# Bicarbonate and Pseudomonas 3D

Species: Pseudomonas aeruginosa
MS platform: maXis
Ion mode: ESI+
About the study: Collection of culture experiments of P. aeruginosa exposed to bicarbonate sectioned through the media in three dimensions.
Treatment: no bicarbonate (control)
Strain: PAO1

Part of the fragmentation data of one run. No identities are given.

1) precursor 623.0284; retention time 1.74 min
large (over 25%): 159.088; 253.966; 313.007; 334.874; 340.858; 348.761; 359.244; 367.005; 372.904; 373.960; 385.842; 391.812; 413.986; 415.966; 420.315; 438.866; 442.839; 467.286; 476.062; 520.112; 526.779; 527.838; 540.012; 540.324; 545.116; 558.017; 577.151; 612.055

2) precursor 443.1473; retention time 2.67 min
large (over 25%): 233.069
medium (5 to 25%): 102.949; 119.034; 136.935; 165.037; 181.062; 196.932; 198.926; 200.978; 214.129; 216.033; 225.098; 225.134; 228.854; 234.006; 234.069; 234.112; 274.085; 286.948; 288.118; 290.867; 303.013; 329.173; 330.075; 380.861; 388.831; 400.035; 401.985

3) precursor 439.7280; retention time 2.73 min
large (over 25%): 233.069
medium (5 to 25%): 113.069; 141.111; 144.000; 155.082; 176.034; 187.151; 189.084; 197.128; 207.097; 235.111; 255.153; 256.090; 264.893; 270.147; 286.104; 306.893; 308.354; 327.257; 364.166; 374.253; 397.229; 402.057; 411.147; 418.825; 419.240; 431.212; 437.173

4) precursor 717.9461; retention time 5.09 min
large (over 25%): 412.288; 413.289; 430.297; 431.304; 448.305; 449.302; 466.319; 467.318; 485.294; 488.300; 504.264
medium (5 to 25%): 290.183; 337.257; 340.389; 415.293; 432.292; 467.939; 485.780; 486.311; 486.791; 490.297; 504.371; 505.266; 505.300; 506.543; 522.274; 614.077; 712.431

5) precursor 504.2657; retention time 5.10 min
large (over 25%): 504.264
medium (5 to 25%): 138.098; 145.099; 174.114; 200.953; 217.080; 221.114; 237.146; 247.164; 263.162; 275.116; 290.183; 303.137; 322.135; 345.177; 347.041; 362.200; 365.225; 380.097; 404.164; 405.076; 415.115; 442.266; 450.253; 451.249; 459.682; 486.247; 502.254

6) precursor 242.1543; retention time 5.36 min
large (over 25%): 159.068; 172.077; 184.077; 185.082
medium (5 to 25%): 129.070; 166.067; 167.077; 168.081; 169.084; 170.063; 173.078; 183.069; 193.079; 194.085; 198.093; 242.156
small (up to 5%): 136.932; 187.093

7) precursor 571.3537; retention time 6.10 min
large (over 25%): 286.181; 287.187
medium (5 to 25%): 181.016; 222.079; 229.179; 257.049; 259.051; 269.191; 275.166; 279.077; 288.189; 317.900; 319.195; 321.105; 328.989; 333.149; 341.876; 345.162; 352.838; 377.046; 387.105; 404.204; 406.654; 431.031; 453.198; 489.242; 513.223; 547.012

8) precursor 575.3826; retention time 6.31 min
large (over 25%): 288.198; 289.200
medium (5 to 25%): 124.942; 175.044; 183.138; 217.142; 221.010; 222.986; 250.120; 269.099; 271.174; 290.202; 291.189; 293.215; 295.178; 300.888; 321.108; 339.191; 346.918; 365.213; 372.862; 387.105; 391.171; 392.080; 409.086; 413.230; 458.366; 481.905

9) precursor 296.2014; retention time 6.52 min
large (over 25%): 159.068; 172.077; 184.076; 185.084
medium (5 to 25%): 79.055; 99.082; 101.138; 136.120; 145.057; 156.074; 158.933; 159.813; 161.082; 164.025; 168.080; 169.087; 171.069; 172.111; 173.082; 186.092; 191.008; 195.107; 196.077; 199.103; 210.128; 212.950; 242.158; 281.129

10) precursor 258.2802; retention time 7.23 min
large (over 25%): 146.061; 147.068; 175.063; 188.069
medium (5 to 25%): 58.057; 81.063; 102.046; 104.051; 120.076; 138.997; 159.070; 161.055; 161.075; 169.091; 172.078; 176.062; 177.067; 180.089; 181.075; 184.111; 189.076; 196.074; 202.087; 212.142; 229.046; 239.124; 256.087; 258.277

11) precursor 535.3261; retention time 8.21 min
large (over 25%): 264.271; 535.324
medium (5 to 25%): 96.087; 121.069; 128.072; 132.101; 153.128; 170.054; 229.073; 252.268; 265.136; 265.278; 278.207; 282.281; 297.982; 307.222; 337.254; 338.196; 341.182; 350.233; 366.910; 391.356; 417.301; 449.216; 449.346; 461.393; 520.516; 533.250

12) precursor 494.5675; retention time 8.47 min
large (over 25%): 494.571
medium (5 to 25%): 83.086; 135.046; 142.947; 163.148; 182.045; 198.142; 201.040; 205.125; 211.026; 237.085; 240.272; 243.246; 245.131; 280.300; 286.312; 300.051; 303.234; 308.232; 315.237; 338.207; 368.996; 380.388; 383.208; 403.318; 410.157; 428.468; 433.283

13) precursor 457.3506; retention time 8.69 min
large (over 25%): 457.350
medium (5 to 25%): 88.949; 95.084; 107.086; 109.110; 119.087; 121.103; 132.103; 135.117; 149.062; 161.017; 161.098; 164.922; 167.143; 179.146; 201.164; 231.057; 268.265; 277.210; 297.104; 304.253; 375.323; 378.325; 413.295; 427.308; 431.303; 450.341; 455.518

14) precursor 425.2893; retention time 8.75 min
large (over 25%): 324.329; 425.290
medium (5 to 25%): 97.066; 128.983; 130.100; 139.079; 147.120; 169.107; 174.172; 199.145; 204.960; 212.122; 244.143; 257.110; 263.195; 281.160; 301.138; 311.312; 325.334; 326.342; 333.138; 339.327; 343.868; 351.265; 361.320; 365.359; 368.195; 399.305

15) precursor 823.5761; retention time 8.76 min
large (over 25%): 823.578
medium (5 to 25%): 104.108; 134.091; 144.067; 152.894; 199.098; 204.181; 242.927; 286.861; 309.134; 310.236; 343.238; 348.265; 383.271; 420.332; 427.268; 429.255; 433.238; 433.301; 438.159; 483.177; 524.602; 543.166; 554.322; 567.333; 588.361; 635.576; 819.688

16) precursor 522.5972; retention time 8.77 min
large (over 25%): 522.598
medium (5 to 25%): 184.070; 235.094; 264.271; 265.270; 271.323; 282.278
small (up to 5%): 93.072; 96.085; 127.149; 140.039; 140.119; 184.024; 193.124; 237.229; 254.154; 264.318; 271.132; 284.288; 303.110; 303.255; 319.199; 335.366; 358.736; 383.317; 497.415; 516.809; 520.585

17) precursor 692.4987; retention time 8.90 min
large (over 25%): 184.072; 333.232; 689.515; 692.499
medium (5 to 25%): 127.113; 142.950; 144.924; 229.079; 252.151; 301.140; 320.201; 322.247; 345.085; 348.293; 350.272; 351.241; 373.203; 377.272; 387.289; 420.304; 427.177; 428.254; 435.273; 478.333; 491.337; 514.204; 524.774; 552.128

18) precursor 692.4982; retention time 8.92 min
large (over 25%): 122.035; 138.063; 184.073; 190.901; 211.141; 213.165; 221.185; 222.888; 265.172; 307.228; 325.193; 338.931; 341.119; 361.270; 363.299; 367.300; 376.251; 382.267; 389.307; 415.322; 421.298; 433.333; 455.324; 472.280; 560.493; 632.744; 651.486; 690.579

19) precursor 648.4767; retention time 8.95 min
large (over 25%): 648.474
medium (5 to 25%): 137.056; 184.073; 203.095; 217.089; 224.122; 247.164; 250.177; 259.045; 259.125; 269.142; 276.156; 280.277; 289.145; 319.225; 321.242; 325.268; 335.329; 347.137; 351.251; 363.760; 364.307; 366.256; 371.256; 379.284; 396.331; 466.286; 583.381

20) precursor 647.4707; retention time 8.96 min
large (over 25%): 647.471
medium (5 to 25%): 100.972; 138.910; 149.021; 161.100; 260.170; 261.854; 281.139; 283.223; 293.208; 295.151; 301.075; 301.144; 304.953; 322.199; 323.173; 334.287; 335.251; 361.239; 365.268; 371.248; 375.303; 399.299; 419.317; 463.316; 502.485; 527.468; 591.483

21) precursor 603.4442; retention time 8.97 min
large (over 25%): 603.444
medium (5 to 25%): 107.086; 121.095; 192.111; 203.108; 212.095; 213.115; 231.096; 242.849; 265.157; 274.082; 276.175; 277.223; 281.179; 293.214; 321.240; 331.177; 333.281; 335.310; 345.269; 359.059; 375.261; 407.203; 423.266; 469.360; 497.294; 503.292; 566.158

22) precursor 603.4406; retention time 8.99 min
large (over 25%): 603.439
medium (5 to 25%): 110.071; 135.115; 170.072; 200.868; 213.103; 245.220; 265.174; 291.195; 293.203; 296.145; 307.206; 314.890; 319.228; 319.265; 321.234; 325.233; 347.340; 353.150; 367.244; 383.292; 391.278; 398.370; 405.295; 418.417; 458.935; 542.339; 550.362

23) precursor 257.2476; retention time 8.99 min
large (over 25%): 147.068; 175.063
medium (5 to 25%): 91.863; 130.065; 133.050; 146.058; 170.072; 186.054; 187.060; 188.072; 190.031; 192.875; 194.069; 227.133
small (up to 5%): 106.072; 129.066; 135.091; 145.075; 158.059; 173.094; 176.068; 186.103; 187.938; 189.076; 228.150

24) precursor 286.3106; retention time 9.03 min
large (over 25%): 147.067; 186.054; 187.060; 188.072
medium (5 to 25%): 93.058; 95.090; 105.074; 109.103; 124.087; 130.066; 131.067; 132.020; 133.030; 133.098; 144.979; 161.042; 161.095; 174.058; 175.062; 176.068; 199.060; 202.085; 212.159; 226.227; 228.901; 229.157; 240.227; 284.304

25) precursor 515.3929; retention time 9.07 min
large (over 25%): 515.393
medium (5 to 25%): 95.082; 119.054; 190.064; 205.082; 211.086; 213.055; 239.240; 249.021; 263.133; 264.276; 277.184; 278.254; 281.036; 302.138; 304.166; 326.291; 332.255; 345.144; 377.266; 379.280; 419.285; 445.193; 457.307; 500.362; 512.557; 513.278; 513.434

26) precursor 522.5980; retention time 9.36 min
large (over 25%): 522.597
medium (5 to 25%): 264.270
small (up to 5%): 109.066; 109.101; 113.069; 120.078; 125.073; 155.109; 184.072; 186.141; 197.105; 213.078; 225.171; 231.112; 241.865; 252.271; 256.265; 264.311; 265.274; 267.059; 270.320; 278.158; 286.218; 293.147; 326.176; 360.870; 410.330; 520.589

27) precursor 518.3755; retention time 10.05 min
large (over 25%): 95.087; 97.099; 124.088; 151.112; 165.144; 173.040; 193.107; 235.145; 254.286; 305.126; 305.186; 305.241; 320.169; 361.194; 362.196; 418.263; 471.271; 473.302; 473.358; 475.468; 499.913; 515.232
medium (5 to 25%): 125.083; 139.081; 195.109; 210.082; 306.128; 482.359

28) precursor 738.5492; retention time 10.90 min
large (over 25%): 738.550
medium (5 to 25%): 159.048; 164.004; 171.100; 184.075; 184.105; 196.798; 240.060; 260.164; 261.163; 269.161; 273.082; 275.245; 284.264; 317.238; 325.153; 335.121; 336.214; 350.270; 371.171; 413.277; 434.304; 513.402; 577.538; 645.406; 720.460; 721.587; 735.218

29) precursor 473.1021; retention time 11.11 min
large (over 25%): 116.052; 172.117; 471.107; 471.340; 471.375; 471.422; 473.098
medium (5 to 25%): 64.009; 80.951; 103.038; 124.086; 128.148; 152.047; 173.118; 243.105; 243.229; 274.928; 286.038; 287.030; 322.206; 335.265; 385.241; 395.365; 417.375; 428.340; 429.329; 457.472; 470.514

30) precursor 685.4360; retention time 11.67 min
large (over 25%): 685.439
medium (5 to 25%): 126.073; 127.146; 133.087; 157.106; 165.113; 175.133; 200.860; 203.179; 205.108; 208.044; 260.164; 288.168; 299.177; 335.216; 359.033; 371.347; 419.838; 451.282; 513.497; 536.468; 553.340; 558.865; 611.558; 627.320; 639.587; 682.524; 683.563

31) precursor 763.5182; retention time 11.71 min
large (over 25%): 101.071; 184.076
medium (5 to 25%): 102.074; 112.091; 126.064; 185.078; 206.988; 221.153; 260.162; 261.173; 293.174; 305.249; 310.880; 316.930; 349.277; 363.935; 399.166; 455.180; 464.515; 467.308; 497.201; 559.406; 578.527; 579.493; 604.335; 632.454; 717.252; 761.558

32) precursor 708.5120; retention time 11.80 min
large (over 25%): 495.267; 551.329; 552.333; 607.392; 608.398; 663.453; 664.458
medium (5 to 25%): 118.970; 184.076; 186.077; 188.102; 196.866; 260.164; 367.219; 404.245; 443.036; 476.666; 496.271; 553.331; 609.399; 665.195; 665.453; 666.464; 687.470; 706.490; 708.501
small (up to 5%): 448.862; 641.379

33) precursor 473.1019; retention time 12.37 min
large (over 25%): 116.052; 172.115; 471.102; 471.414
medium (5 to 25%): 102.031; 125.080; 128.145; 141.088; 144.140; 173.058; 173.117; 185.028; 212.098; 231.096; 243.164; 268.066; 286.036; 287.180; 347.337; 363.203; 395.171; 429.359; 430.370; 436.246; 470.373; 470.404; 471.384; 473.102

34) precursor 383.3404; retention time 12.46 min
large (over 25%): 383.340
medium (5 to 25%): 80.060; 81.068; 86.094; 101.070; 107.086; 119.086; 127.086; 137.127; 147.117; 158.092; 159.089; 169.085; 175.106; 189.127; 190.157; 203.181; 219.099; 219.202; 249.145; 306.165; 311.253; 324.149; 324.324; 337.310; 343.051; 365.238; 381.232

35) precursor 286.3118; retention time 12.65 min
large (over 25%): 146.059; 147.069; 175.064; 186.056; 188.066; 200.071
medium (5 to 25%): 124.086; 124.913; 148.090; 155.075; 159.068; 164.109; 166.098; 174.059; 174.125; 176.097; 187.061; 187.103; 189.080; 190.097; 198.095; 202.161; 214.019; 214.083; 240.233; 258.156; 258.191; 268.181

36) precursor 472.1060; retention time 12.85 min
large (over 25%): 172.117; 286.029
medium (5 to 25%): 116.053; 126.100; 162.960; 173.124; 201.119; 209.078; 211.083; 217.007; 233.110; 241.083; 251.202; 269.089; 287.049; 294.216; 307.224; 325.340; 336.250; 339.158; 354.217; 359.119; 387.257; 415.127; 428.221; 433.349; 435.263; 469.386

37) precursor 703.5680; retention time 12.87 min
large (over 25%): 184.073
medium (5 to 25%): 82.941; 95.086; 107.968; 124.997; 133.098; 139.153; 193.010; 203.032; 225.140; 319.923; 323.124; 336.253; 341.298; 385.093; 403.321; 425.116; 427.191; 427.307; 551.334; 565.268; 591.478; 607.401; 616.500; 635.525; 665.588; 699.601; 700.632

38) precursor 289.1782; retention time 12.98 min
large (over 25%): 120.078; 124.085; 125.090; 146.059; 146.087; 175.065; 186.056; 187.056; 188.068; 190.095
medium (5 to 25%): 95.084; 105.069; 121.097; 123.080; 147.066; 148.070; 148.086; 151.805; 158.059; 159.069; 161.102; 166.070; 166.098; 189.076; 189.133; 230.121; 261.166; 287.186

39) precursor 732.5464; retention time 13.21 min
large (over 25%): 184.072; 239.237; 591.531; 592.537
medium (5 to 25%): 96.923; 114.910; 116.083; 124.078; 151.148; 163.152; 199.127; 216.927; 221.219; 224.013; 247.109; 313.271; 327.295; 336.839; 383.221; 436.991; 456.246; 459.125; 589.514; 590.519; 596.824; 696.164; 730.344; 730.897
